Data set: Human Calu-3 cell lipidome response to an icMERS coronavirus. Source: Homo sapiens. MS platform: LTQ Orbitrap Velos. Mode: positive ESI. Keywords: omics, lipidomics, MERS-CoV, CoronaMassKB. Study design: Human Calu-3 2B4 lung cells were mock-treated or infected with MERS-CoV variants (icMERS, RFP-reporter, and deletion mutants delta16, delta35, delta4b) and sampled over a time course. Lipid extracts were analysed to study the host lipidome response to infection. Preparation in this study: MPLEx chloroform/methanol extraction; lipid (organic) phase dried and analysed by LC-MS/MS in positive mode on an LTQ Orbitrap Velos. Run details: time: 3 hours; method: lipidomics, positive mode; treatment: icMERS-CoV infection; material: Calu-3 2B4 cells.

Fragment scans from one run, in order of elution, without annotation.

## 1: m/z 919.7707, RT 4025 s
550.6912 | 0.309
639.3629 | 0.323
640.3660 | 0.197
648.6131 | 0.146
735.7639 | 0.158
832.7764 | 0.150
837.9223 | 0.397
842.6074 | 0.233
859.7173 | 0.946
860.8353 | 1.000
885.0704 | 0.169
901.1146 | 0.482
901.9173 | 0.706
903.0231 | 0.170

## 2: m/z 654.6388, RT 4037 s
428.1865 | 0.082
485.5887 | 0.043
569.8154 | 0.060
576.4742 | 0.061
594.7564 | 0.151
596.4969 | 0.096
599.4872 | 0.140
601.6758 | 0.048
610.6583 | 0.048
612.7661 | 0.087
619.7654 | 0.304
636.7695 | 1.000
637.6766 | 0.764
638.3221 | 0.063

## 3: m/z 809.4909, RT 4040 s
339.9679 | 0.144
417.4401 | 0.516
435.4128 | 1.000
791.8088 | 0.074
792.4800 | 0.129

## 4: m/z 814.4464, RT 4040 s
95.0854 | 0.036
97.1010 | 0.030
184.0738 | 1.000
185.0774 | 0.031
339.2901 | 0.597
367.3215 | 0.076
378.4113 | 0.037
392.2932 | 0.059
395.3527 | 0.130
423.3840 | 0.398
425.4014 | 0.042
451.4154 | 0.107
476.3877 | 0.112
814.4473 | 0.119

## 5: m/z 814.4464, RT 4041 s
183.9641 | 0.184
339.2469 | 0.159
364.2527 | 0.127
390.3549 | 0.060
392.2763 | 0.540
420.3455 | 0.189
423.4050 | 0.217
448.3419 | 0.109
451.4037 | 0.067
474.4204 | 0.075
476.4141 | 1.000
629.6758 | 0.066
795.8157 | 0.065
796.7151 | 0.266

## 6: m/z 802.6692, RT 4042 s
183.9951 | 1.000
661.6890 | 0.081
783.9635 | 0.029
784.8714 | 0.043

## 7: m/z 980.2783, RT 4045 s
149.0451 | 0.809
221.0847 | 1.000
225.0434 | 0.570
239.0955 | 0.373
281.0516 | 0.979
285.0103 | 0.324
299.0623 | 0.830
341.0182 | 0.944
344.9773 | 0.204
355.0708 | 0.850
359.0292 | 0.758
400.9857 | 0.178
415.0374 | 0.438
429.0889 | 0.238

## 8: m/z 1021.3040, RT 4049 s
389.0406 | 0.231
629.5273 | 0.605
658.7723 | 0.231
678.6927 | 0.243
736.5753 | 0.195
794.8649 | 0.277
860.0099 | 0.220
910.9257 | 0.218
962.5244 | 1.000
963.6842 | 0.835
964.5572 | 0.207
992.5360 | 0.248
1004.1058 | 0.568
1005.1483 | 0.389

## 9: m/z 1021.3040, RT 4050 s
409.2785 | 0.226
525.6699 | 0.286
613.6057 | 0.678
658.6351 | 0.459
659.7399 | 0.250
660.5697 | 0.205
821.9100 | 0.249
865.9944 | 0.182
897.8700 | 0.250
961.2188 | 0.850
962.6333 | 0.886
985.2073 | 0.210
1003.0414 | 1.000
1003.9548 | 0.398

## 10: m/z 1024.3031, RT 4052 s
408.3378 | 0.280
618.8396 | 0.234
695.6415 | 0.284
740.0006 | 0.243
824.9999 | 0.320
838.9767 | 0.276
890.3565 | 0.311
918.9695 | 0.254
963.2249 | 0.347
964.0967 | 0.763
965.0585 | 0.291
1006.1132 | 1.000
1007.0618 | 0.960
1007.7521 | 0.225

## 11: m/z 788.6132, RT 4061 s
184.0259 | 1.000
313.3418 | 0.030
364.2859 | 0.101
392.3508 | 0.091
425.4034 | 0.033
448.4185 | 0.059
476.4371 | 0.212
552.7109 | 0.136
603.6412 | 0.177
647.7684 | 0.230
729.7761 | 0.026
769.9292 | 0.053
770.9010 | 0.163
771.8195 | 0.040

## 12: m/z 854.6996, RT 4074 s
183.9569 | 1.000
504.3569 | 0.037
553.5012 | 0.142
579.6672 | 0.292
581.5355 | 0.040
606.5922 | 0.027
655.7086 | 0.032
713.7341 | 0.056
794.6577 | 0.149
795.6553 | 0.423
796.6704 | 0.022
835.8847 | 0.035
836.7534 | 0.065
837.7178 | 0.079

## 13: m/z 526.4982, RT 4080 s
507.7181 | 1.000

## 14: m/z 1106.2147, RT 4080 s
296.3322 | 0.080
297.3356 | 0.054
535.6025 | 0.027
552.6100 | 0.615
553.6126 | 1.000
554.6156 | 0.429
555.6174 | 0.048

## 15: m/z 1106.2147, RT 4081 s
552.9363 | 1.000
553.6046 | 0.952
554.3691 | 0.311

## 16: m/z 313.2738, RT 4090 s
81.0241 | 0.229
83.0551 | 0.199
85.0804 | 0.086
95.1049 | 0.250
97.0295 | 0.127
109.0449 | 0.242
123.0330 | 0.182
125.1257 | 0.066
137.0161 | 0.110
151.0870 | 0.070
221.1834 | 0.135
239.1747 | 0.719
257.2159 | 1.000
295.2147 | 0.081

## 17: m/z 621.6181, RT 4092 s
141.0353 | 0.321
169.0980 | 0.336
183.1844 | 0.378
197.1392 | 0.391
211.2092 | 0.348
225.1681 | 0.483
239.2574 | 0.494
297.2423 | 0.663
309.3222 | 0.661
347.3852 | 0.923
365.3893 | 1.000
379.4078 | 0.397
407.4942 | 0.343
603.6740 | 0.499

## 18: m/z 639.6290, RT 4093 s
145.0040 | 0.088
173.0607 | 0.218
201.1399 | 0.735
283.3026 | 0.123
285.2769 | 0.074
433.2481 | 0.085
467.4973 | 0.061
579.4669 | 0.153
580.5024 | 0.072
581.7015 | 0.120
583.4763 | 0.148
621.6293 | 1.000
622.7702 | 0.195
631.2966 | 0.067

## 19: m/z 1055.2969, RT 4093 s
149.0450 | 0.779
221.0847 | 1.000
225.0433 | 0.580
239.0954 | 0.354
281.0515 | 0.885
282.0520 | 0.273
285.0101 | 0.454
299.0621 | 0.656
341.0179 | 0.523
355.0706 | 0.881
356.0705 | 0.348
357.0679 | 0.331
359.0291 | 0.425
415.0372 | 0.228

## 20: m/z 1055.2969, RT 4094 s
149.0450 | 1.000
221.0847 | 0.938
222.0849 | 0.236
225.0434 | 0.763
239.0954 | 0.290
266.9994 | 0.326
281.0516 | 0.921
282.0518 | 0.294
285.0101 | 0.619
299.0624 | 0.699
341.0182 | 0.523
344.9768 | 0.248
355.0708 | 0.426
359.0291 | 0.431

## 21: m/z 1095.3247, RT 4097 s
389.0515 | 0.207
409.4697 | 0.168
433.4662 | 0.149
772.6531 | 0.293
809.8035 | 0.144
811.8411 | 0.181
934.7779 | 0.156
1021.0563 | 0.190
1034.1641 | 0.334
1035.1140 | 0.205
1036.0533 | 0.194
1077.0522 | 1.000
1078.1788 | 0.431
1086.3693 | 0.193

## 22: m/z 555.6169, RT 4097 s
296.3323 | 0.191
297.3356 | 0.448
298.3389 | 0.284
299.3421 | 0.023
300.3268 | 0.022
301.3301 | 0.046
302.3336 | 0.033
536.6065 | 0.285
537.6097 | 0.056
555.6188 | 1.000

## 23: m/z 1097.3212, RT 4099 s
331.1112 | 0.134
388.2205 | 0.197
390.0165 | 0.384
450.1144 | 0.161
458.5179 | 0.204
633.7872 | 0.201
824.8115 | 0.123
1009.2209 | 0.197
1034.9938 | 0.186
1037.8779 | 0.296
1061.9937 | 0.326
1079.1321 | 1.000
1080.1426 | 0.710
1081.2153 | 0.156

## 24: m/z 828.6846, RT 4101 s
183.9818 | 1.000
392.3132 | 0.035
406.3311 | 0.023
437.4808 | 0.026
490.4977 | 0.025
509.5225 | 0.025
564.6277 | 0.022
629.6541 | 0.037
687.7399 | 0.060
768.7353 | 0.044
769.6523 | 0.124
810.2687 | 0.030
810.9705 | 0.072
811.7800 | 0.028

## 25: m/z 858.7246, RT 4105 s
183.9787 | 0.743
185.0683 | 0.143
185.9814 | 0.066
717.7703 | 1.000
798.5784 | 0.045
799.6186 | 0.021
840.9761 | 0.093
841.6920 | 0.026

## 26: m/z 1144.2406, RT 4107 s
427.4390 | 0.075
434.4684 | 0.097
477.5163 | 0.110
532.4468 | 0.080
552.8752 | 0.175
592.7202 | 1.000
857.5173 | 0.068
891.5805 | 0.137
892.8495 | 0.117
942.5212 | 0.092
1009.9833 | 0.070
1083.6527 | 0.080
1085.9684 | 0.083
1126.1470 | 0.583

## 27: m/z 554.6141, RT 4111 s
535.7689 | 1.000
536.8668 | 0.068

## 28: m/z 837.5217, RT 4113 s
340.0369 | 0.141
445.5265 | 0.602
463.5208 | 1.000
652.7601 | 0.023
777.6458 | 0.044
778.7333 | 0.194
819.1780 | 0.021
819.9644 | 0.049
820.6914 | 0.111

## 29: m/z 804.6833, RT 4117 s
183.9858 | 1.000
507.5460 | 0.050
519.5168 | 0.050
521.5518 | 0.050
522.6006 | 0.049
523.6074 | 0.039
533.6055 | 0.303
535.5345 | 0.038
547.5125 | 0.168
561.6094 | 0.073
605.6276 | 0.248
745.6452 | 0.047
786.9194 | 0.090
787.7725 | 0.103

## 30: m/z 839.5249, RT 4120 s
340.0776 | 0.117
447.5450 | 0.285
463.5368 | 0.491
465.5577 | 0.523
654.7723 | 0.060
656.7454 | 0.055
762.7118 | 0.123
779.6851 | 0.686
780.7150 | 1.000
792.7453 | 0.244
795.7783 | 0.054
821.1776 | 0.063
821.8942 | 0.114
822.6686 | 0.218

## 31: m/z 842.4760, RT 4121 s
95.0854 | 0.032
133.1017 | 0.026
184.0737 | 1.000
203.1797 | 0.059
269.2272 | 0.028
285.2431 | 0.026
451.4153 | 0.077
495.4420 | 0.136
521.4574 | 0.195
569.4578 | 0.065
571.4730 | 0.035
597.4877 | 0.081
625.5195 | 0.069
842.4780 | 0.210

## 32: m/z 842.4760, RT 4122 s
184.0090 | 0.240
287.2951 | 0.105
392.3339 | 0.226
451.4877 | 0.097
495.5888 | 0.311
521.5507 | 0.992
543.5854 | 0.104
569.5645 | 0.196
571.5866 | 0.133
575.6210 | 0.105
597.5839 | 0.259
625.6923 | 0.261
825.0323 | 0.183
825.8268 | 1.000

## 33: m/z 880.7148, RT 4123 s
183.9896 | 0.663
535.5377 | 0.518
579.4018 | 0.045
595.6009 | 0.042
605.6906 | 0.047
607.6802 | 0.034
697.7751 | 0.038
739.8354 | 0.055
819.7174 | 0.059
820.6899 | 0.748
821.6978 | 1.000
837.7617 | 0.040
862.8834 | 0.070
863.7567 | 0.181

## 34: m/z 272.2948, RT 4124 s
83.0881 | 0.039
91.0675 | 0.034
111.1120 | 0.034
174.1755 | 0.030
180.0233 | 0.029
186.9777 | 0.037
195.1950 | 0.027
198.1163 | 0.041
213.1239 | 0.040
214.1494 | 0.034
230.2041 | 0.036
241.9648 | 0.031
254.2264 | 1.000
255.1415 | 0.500

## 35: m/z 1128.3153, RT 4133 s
149.0452 | 0.886
221.0847 | 1.000
225.0436 | 0.736
239.0955 | 0.349
281.0517 | 0.876
285.0102 | 0.476
299.0624 | 0.599
341.0184 | 0.781
342.0190 | 0.269
355.0709 | 0.877
356.0708 | 0.360
359.0295 | 0.617
360.0294 | 0.238
415.0383 | 0.260

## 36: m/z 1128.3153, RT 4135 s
149.0452 | 0.606
221.0849 | 0.938
225.0435 | 0.599
239.0956 | 0.329
266.9995 | 0.175
281.0517 | 0.742
285.0103 | 0.397
299.0624 | 0.613
341.0184 | 0.762
355.0709 | 1.000
359.0293 | 0.612
400.9855 | 0.223
415.0376 | 0.291
429.0891 | 0.204

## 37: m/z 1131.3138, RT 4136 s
149.0451 | 1.000
221.0848 | 0.817
222.0851 | 0.280
225.0435 | 0.758
239.0954 | 0.274
281.0516 | 0.704
282.0519 | 0.363
285.0098 | 0.594
299.0621 | 0.582
341.0178 | 0.530
342.0186 | 0.294
355.0707 | 0.275
359.0289 | 0.335
578.6255 | 0.301

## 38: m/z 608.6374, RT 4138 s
125.0424 | 0.020
139.0352 | 0.038
153.1685 | 0.032
284.2914 | 0.080
285.3035 | 0.060
300.3231 | 0.076
340.4086 | 0.074
341.4048 | 0.084
352.3459 | 0.023
356.4330 | 0.056
370.4278 | 0.051
552.4271 | 0.094
590.6486 | 0.229
591.6902 | 1.000

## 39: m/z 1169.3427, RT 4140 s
533.4579 | 0.205
661.9327 | 0.230
721.8713 | 0.198
850.2452 | 0.253
910.9207 | 0.184
996.1198 | 0.238
1008.0765 | 0.236
1035.7743 | 0.281
1096.2643 | 0.233
1107.9725 | 0.193
1110.1602 | 1.000
1112.0382 | 0.280
1152.2432 | 0.996
1157.2715 | 0.226

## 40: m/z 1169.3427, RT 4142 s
527.3482 | 0.271
560.5261 | 0.738
563.6481 | 0.271
592.6139 | 0.206
887.7688 | 0.254
914.0456 | 0.202
995.1451 | 0.314
1056.0419 | 0.230
1064.3136 | 0.201
1095.2114 | 0.315
1107.9274 | 0.256
1109.2429 | 0.487
1150.9875 | 1.000
1151.8329 | 0.809

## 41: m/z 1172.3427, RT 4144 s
552.1909 | 0.191
789.7468 | 0.200
884.0028 | 0.190
916.5564 | 0.221
919.6891 | 0.713
920.9820 | 0.180
968.1060 | 0.224
1014.0325 | 0.219
1072.9492 | 0.276
1098.2977 | 0.208
1111.1353 | 0.256
1112.8396 | 0.444
1126.3309 | 0.349
1154.1721 | 1.000

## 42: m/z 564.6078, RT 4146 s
548.6909 | 1.000

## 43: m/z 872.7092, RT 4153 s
183.9680 | 0.818
351.2914 | 0.213
523.4925 | 0.141
525.5433 | 0.237
526.6196 | 0.214
527.5282 | 0.157
545.4929 | 0.628
573.5606 | 0.115
600.5812 | 0.111
601.5404 | 0.136
617.4908 | 0.666
645.5353 | 0.887
854.9525 | 0.203
855.7672 | 1.000

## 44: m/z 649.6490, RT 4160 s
155.0132 | 0.277
169.0534 | 0.254
183.0892 | 0.362
197.1400 | 0.353
211.0913 | 0.270
225.1618 | 0.351
239.2847 | 0.438
253.2004 | 0.345
267.2316 | 0.297
297.2527 | 0.452
337.3371 | 0.386
375.4240 | 0.852
393.3839 | 1.000
631.6324 | 0.288

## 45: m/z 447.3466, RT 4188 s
85.0310 | 0.192
99.0165 | 0.185
141.0604 | 0.716
148.9457 | 0.055
289.0556 | 1.000
307.1400 | 0.333
429.4493 | 0.030

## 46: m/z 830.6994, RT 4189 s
184.0176 | 1.000
573.5775 | 0.094
574.5737 | 0.071
575.5556 | 0.029
576.5458 | 0.034
601.5535 | 0.105
602.6102 | 0.098
689.7098 | 0.054
811.8475 | 0.049
812.8460 | 0.093

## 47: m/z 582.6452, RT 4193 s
563.8164 | 1.000
564.8224 | 0.062

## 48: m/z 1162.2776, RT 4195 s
580.8624 | 0.607
581.7379 | 1.000
582.6429 | 0.460

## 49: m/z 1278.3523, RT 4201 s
281.0244 | 0.322
282.0782 | 0.156
341.0715 | 0.438
343.0748 | 0.138
355.2235 | 1.000
356.1549 | 0.391
357.1586 | 0.268
429.2214 | 0.880
430.1506 | 0.405
431.1172 | 0.448
503.2213 | 0.471
504.1865 | 0.300
505.2266 | 0.197
1261.4200 | 0.133

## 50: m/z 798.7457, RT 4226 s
495.5578 | 0.032
496.5349 | 0.081
523.5829 | 0.350
524.5855 | 1.000
525.5504 | 0.925
551.6227 | 0.171
552.6074 | 0.531
553.5820 | 0.558
580.6320 | 0.029
581.6924 | 0.036

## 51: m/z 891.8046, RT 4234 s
549.5926 | 0.633
559.5114 | 0.286
575.5575 | 0.418
577.6005 | 0.469
607.7059 | 0.253
609.5765 | 0.496
635.5875 | 1.000
636.6476 | 0.388
831.8483 | 0.331
832.8544 | 0.163
855.9423 | 0.407
857.0332 | 0.164
873.8721 | 0.767
874.9128 | 0.426

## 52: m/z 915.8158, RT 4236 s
95.0856 | 0.772
97.1008 | 0.458
109.1014 | 0.570
131.0865 | 0.372
135.1166 | 0.430
313.2547 | 0.419
351.2315 | 0.548
565.5160 | 1.000
587.4977 | 0.596
642.5396 | 0.438
645.4922 | 0.905
659.5017 | 0.746
729.1288 | 0.383
867.3952 | 0.363

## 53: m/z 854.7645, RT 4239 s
184.0737 | 1.000
185.0776 | 0.112
550.4942 | 0.221
551.4986 | 0.151
572.4739 | 0.218
573.4802 | 0.141
575.4937 | 0.099
576.5087 | 0.297
577.5123 | 0.254
578.5204 | 0.117
579.5248 | 0.137
598.4910 | 0.329
599.4943 | 0.284
600.5070 | 0.102

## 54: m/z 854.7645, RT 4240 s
509.5724 | 0.433
510.6195 | 0.622
571.5326 | 0.185
572.5724 | 0.399
573.5803 | 0.248
574.5441 | 0.182
597.5826 | 0.390
598.5513 | 1.000
599.5821 | 0.431
600.5748 | 0.321
601.5465 | 0.114
610.6554 | 0.093
838.2290 | 0.131
838.8327 | 0.400

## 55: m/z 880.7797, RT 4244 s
535.5834 | 0.201
536.5952 | 0.309
574.6642 | 0.156
596.7328 | 0.134
597.5963 | 0.431
598.5923 | 0.907
599.6751 | 0.580
600.6005 | 0.544
601.7020 | 0.199
623.6156 | 0.426
624.6368 | 1.000
625.6251 | 0.584
626.6447 | 0.238
864.9124 | 0.234

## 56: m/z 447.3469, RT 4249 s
85.0592 | 0.210
99.0412 | 0.162
141.0381 | 0.776
148.9520 | 0.062
289.0849 | 1.000
307.1783 | 0.347
429.3679 | 0.035

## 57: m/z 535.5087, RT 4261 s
121.0444 | 0.184
135.0606 | 0.199
141.0965 | 0.168
149.0262 | 0.314
169.1170 | 0.175
205.1836 | 0.179
219.2405 | 0.192
225.2568 | 0.247
263.2933 | 0.268
281.2266 | 0.538
295.2821 | 0.209
481.5753 | 1.000
517.5417 | 0.641
518.4945 | 0.215

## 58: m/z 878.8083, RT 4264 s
550.5731 | 0.024
577.6605 | 0.334
578.6158 | 1.000
579.5900 | 0.946
603.6272 | 0.103
604.6175 | 0.392
605.6237 | 0.435
819.7135 | 0.048
860.8157 | 0.045
861.8450 | 0.283

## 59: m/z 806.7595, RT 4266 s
125.0005 | 0.054
184.0737 | 1.000
185.0774 | 0.143
186.0781 | 0.039
267.2684 | 0.149
268.2727 | 0.074
296.3309 | 0.042
581.5814 | 0.020

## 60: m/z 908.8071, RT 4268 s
561.6597 | 0.053
603.5978 | 0.075
604.5837 | 0.050
611.6970 | 0.032
623.5582 | 0.025
624.5860 | 0.026
625.5866 | 0.919
626.5831 | 0.493
649.5754 | 0.030
650.5691 | 0.072
651.5837 | 0.096
891.1725 | 0.026
891.8443 | 0.161
908.8085 | 1.000

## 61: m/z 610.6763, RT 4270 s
591.8542 | 1.000
592.8931 | 0.037

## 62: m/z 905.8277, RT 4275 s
578.5597 | 0.024
601.6344 | 0.036
603.6420 | 0.125
604.6244 | 0.555
605.5995 | 1.000
606.6088 | 0.733
621.6168 | 0.060
632.6691 | 0.024
649.5707 | 0.055
887.8992 | 0.048
888.8391 | 0.280
905.8274 | 0.258

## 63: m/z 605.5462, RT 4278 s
135.0661 | 0.103
149.0408 | 0.085
247.2969 | 0.225
248.2847 | 0.157
265.2962 | 1.000
266.2761 | 0.703
267.2738 | 0.193
293.3257 | 0.073
321.3462 | 0.234
322.3429 | 0.195
339.3785 | 0.117
340.3705 | 0.159
530.6486 | 0.220
531.6448 | 0.097

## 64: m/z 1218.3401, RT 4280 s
296.3318 | 0.026
352.3944 | 0.022
591.6650 | 0.022
608.6719 | 0.493
609.6746 | 1.000
610.6779 | 0.510

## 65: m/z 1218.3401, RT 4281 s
608.7617 | 0.578
609.7175 | 1.000
610.7017 | 0.409

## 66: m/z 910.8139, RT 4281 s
184.0735 | 0.729
266.2603 | 0.190
269.2274 | 0.182
287.2342 | 0.259
313.2511 | 0.489
445.7140 | 0.159
603.5266 | 0.205
604.5393 | 0.601
605.5415 | 0.890
606.5527 | 0.186
625.5234 | 0.277
626.5264 | 0.624
627.5237 | 1.000
628.5248 | 0.470

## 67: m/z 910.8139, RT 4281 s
563.5742 | 0.350
564.5979 | 0.916
565.5881 | 0.790
610.5770 | 0.088
611.5743 | 0.137
625.5740 | 0.178
626.5446 | 0.298
627.5765 | 0.312
628.5737 | 0.078
650.5419 | 0.047
651.5689 | 0.086
652.6068 | 0.173
653.5745 | 0.236
893.7680 | 1.000

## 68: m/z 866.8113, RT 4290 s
552.5341 | 0.262
553.5774 | 0.226
564.5983 | 0.275
565.5657 | 0.462
566.5991 | 0.682
567.5784 | 0.678
577.6141 | 0.179
578.6105 | 0.604
579.5740 | 0.666
580.5740 | 0.131
591.6490 | 0.264
592.6118 | 0.852
593.5682 | 1.000
849.8277 | 0.243

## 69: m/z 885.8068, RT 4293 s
537.6313 | 0.261
538.6037 | 0.410
564.6169 | 0.037
579.6144 | 0.038
601.6086 | 0.089
603.6263 | 0.040
611.6454 | 0.095
612.6291 | 0.222
625.5837 | 0.030
626.6212 | 0.087
628.6653 | 0.037
629.6301 | 0.078
868.0713 | 0.149
868.8846 | 1.000

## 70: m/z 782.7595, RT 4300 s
146.9820 | 0.199
167.8717 | 0.031
184.0736 | 1.000
203.0382 | 0.031
260.8427 | 0.048
291.2498 | 0.033
313.7297 | 0.031
389.2838 | 0.033
411.7182 | 0.032
509.4561 | 0.046
577.5141 | 0.081
599.5009 | 0.109
615.3000 | 0.031
682.2252 | 0.032

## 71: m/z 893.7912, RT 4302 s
313.2346 | 0.226
314.2361 | 0.060
369.3230 | 0.066
563.6206 | 1.000
564.5986 | 0.646
611.6232 | 0.443
612.6031 | 0.357
637.6270 | 0.065
651.5991 | 0.263
652.5943 | 0.210
653.6238 | 0.157
654.6169 | 0.115
875.8478 | 0.074
876.8578 | 0.108

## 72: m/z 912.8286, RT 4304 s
315.2762 | 0.052
563.6666 | 0.119
564.6465 | 0.312
565.6418 | 0.275
579.5768 | 0.068
612.6475 | 0.111
613.6367 | 0.129
627.6440 | 0.059
628.6537 | 0.048
652.6724 | 0.044
653.6689 | 0.061
655.6859 | 0.062
895.0815 | 0.109
895.9166 | 1.000

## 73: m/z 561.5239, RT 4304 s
121.0059 | 0.138
123.0008 | 0.109
135.0382 | 0.215
137.0805 | 0.114
149.0629 | 0.135
163.1118 | 0.118
177.1853 | 0.092
205.2308 | 0.112
219.2247 | 0.125
237.1998 | 0.122
289.3055 | 0.537
295.3320 | 0.097
307.3187 | 1.000
543.6193 | 0.232

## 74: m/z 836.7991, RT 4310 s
535.6015 | 0.103
537.5538 | 0.583
538.6592 | 0.149
539.6226 | 0.088
549.6299 | 0.187
551.6826 | 0.244
562.6028 | 0.238
563.5569 | 1.000
564.7011 | 0.201
565.5569 | 0.274
577.5792 | 0.328
591.4929 | 0.273
818.6874 | 0.109
819.7034 | 0.324

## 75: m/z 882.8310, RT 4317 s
95.0852 | 0.027
124.9994 | 0.039
184.0737 | 1.000
313.2529 | 0.050
314.2540 | 0.029
579.5313 | 0.077
580.5294 | 0.117
581.5388 | 0.113
582.5395 | 0.066
583.5490 | 0.053
606.5480 | 0.024
607.5600 | 0.046
608.5623 | 0.069
609.5598 | 0.056

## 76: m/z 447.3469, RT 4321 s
85.0459 | 0.245
99.0193 | 0.193
140.1685 | 0.026
141.0572 | 0.800
148.9283 | 0.068
289.0719 | 1.000
307.2211 | 0.312
429.4767 | 0.028

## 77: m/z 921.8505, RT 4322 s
311.3482 | 0.207
312.2748 | 0.173
589.6657 | 0.259
591.7170 | 0.343
592.6896 | 1.000
593.6987 | 0.773
594.7114 | 0.196
620.6779 | 0.203
621.7347 | 0.419
622.7005 | 0.365
638.7184 | 0.213
639.7690 | 0.567
903.9517 | 0.287
905.0558 | 0.272

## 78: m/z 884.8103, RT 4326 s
240.2256 | 0.094
268.2399 | 0.042
341.3218 | 0.021
537.6684 | 0.022
577.5599 | 0.025
599.5613 | 0.571
600.5696 | 0.141
601.5864 | 0.193
602.5760 | 0.105
605.6577 | 0.027
627.5933 | 1.000
628.5970 | 0.106
867.0165 | 0.031
867.9191 | 0.092

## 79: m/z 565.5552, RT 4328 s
127.0664 | 0.193
141.0975 | 0.256
155.1126 | 0.387
169.0887 | 0.409
225.2871 | 0.243
253.2812 | 0.339
263.2964 | 0.282
281.2861 | 0.908
291.3438 | 0.281
297.3285 | 0.316
309.3217 | 1.000
325.3406 | 0.345
547.5010 | 0.672
548.5725 | 0.452

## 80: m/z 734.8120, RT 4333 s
183.0975 | 0.022
183.9652 | 0.157
370.4456 | 0.049
716.6107 | 0.105
717.7661 | 1.000
734.8087 | 0.061

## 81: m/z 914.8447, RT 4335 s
97.1081 | 0.755
184.0749 | 1.000
185.0114 | 0.728
249.0163 | 0.666
449.6808 | 0.625
524.8663 | 0.831
559.0214 | 0.749
580.4534 | 0.751
631.8521 | 0.814
641.4673 | 0.663
793.9752 | 0.746
822.1987 | 0.702
883.5045 | 0.695

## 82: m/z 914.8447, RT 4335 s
564.5321 | 0.026
565.6351 | 0.130
566.6069 | 0.305
567.5886 | 0.277
612.6203 | 0.072
613.6053 | 0.083
629.6445 | 0.031
640.6093 | 0.054
641.6719 | 0.096
654.6473 | 0.027
655.5822 | 0.036
897.0148 | 0.089
897.8606 | 1.000

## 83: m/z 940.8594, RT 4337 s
315.2810 | 0.044
591.6776 | 0.100
592.6445 | 0.303
593.6527 | 0.268
607.7493 | 0.046
613.6456 | 0.041
640.7526 | 0.086
641.7615 | 0.086
653.6962 | 0.040
655.6522 | 0.081
656.7468 | 0.043
921.9528 | 0.045
923.0834 | 0.090
923.9318 | 1.000

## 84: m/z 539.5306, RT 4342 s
225.1889 | 0.023
226.2113 | 0.024
281.2093 | 0.049
282.2301 | 0.066
283.2872 | 0.036
298.2607 | 0.023
300.2952 | 0.894
301.3046 | 1.000

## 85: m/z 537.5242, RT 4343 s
99.1293 | 0.135
113.1180 | 0.135
123.1305 | 0.084
127.1046 | 0.137
137.1166 | 0.080
141.1405 | 0.230
155.0880 | 0.219
169.1582 | 0.245
183.2162 | 0.076
193.2138 | 0.062
239.1835 | 0.161
281.2899 | 1.000
297.2955 | 0.295
519.8799 | 0.091

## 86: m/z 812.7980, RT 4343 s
97.0237 | 0.053
109.0945 | 0.060
156.1348 | 0.064
183.0603 | 0.064
184.0736 | 1.000
247.8153 | 0.065
274.7783 | 0.059
289.9766 | 0.062
339.6688 | 0.060
349.3179 | 0.065
573.8463 | 0.072
700.2893 | 0.068
715.3933 | 0.054
743.5859 | 0.071

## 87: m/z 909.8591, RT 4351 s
578.6108 | 0.093
579.6317 | 0.221
580.6006 | 0.172
581.6127 | 0.150
605.6582 | 0.119
606.6616 | 0.530
607.6384 | 1.000
608.6295 | 0.813
609.6251 | 0.354
610.6348 | 0.250
634.6292 | 0.117
635.6494 | 0.230
636.6500 | 0.176
892.8803 | 0.117

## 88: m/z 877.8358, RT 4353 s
575.6504 | 0.031
576.6075 | 0.055
577.6514 | 0.454
578.6306 | 1.000
580.6572 | 0.035
603.6316 | 0.226
604.6267 | 0.408
605.7443 | 0.027
606.7115 | 0.060
859.9320 | 0.040
860.9013 | 0.222

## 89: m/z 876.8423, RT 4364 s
549.6238 | 0.025
563.6221 | 0.020
575.5574 | 0.060
577.5615 | 1.000
579.5920 | 0.029
591.6744 | 0.026
603.6064 | 0.465
605.5833 | 0.051
859.8048 | 0.164

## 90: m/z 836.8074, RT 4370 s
109.1022 | 0.080
184.0737 | 1.000
186.1238 | 0.049
198.0684 | 0.053
296.9988 | 0.056
312.2839 | 0.047
321.6894 | 0.068
346.0731 | 0.056
452.8139 | 0.053
486.0766 | 0.061
537.4937 | 0.079
563.5076 | 0.207
565.3900 | 0.057
790.5688 | 0.059

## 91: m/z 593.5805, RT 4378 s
141.0844 | 0.267
155.1580 | 0.265
169.1578 | 0.269
183.1526 | 0.311
197.2002 | 0.291
253.2990 | 0.305
254.2906 | 0.273
290.2912 | 0.259
307.3467 | 0.313
308.3667 | 0.582
309.3373 | 1.000
310.3327 | 0.540
324.2961 | 0.279
336.3878 | 0.337
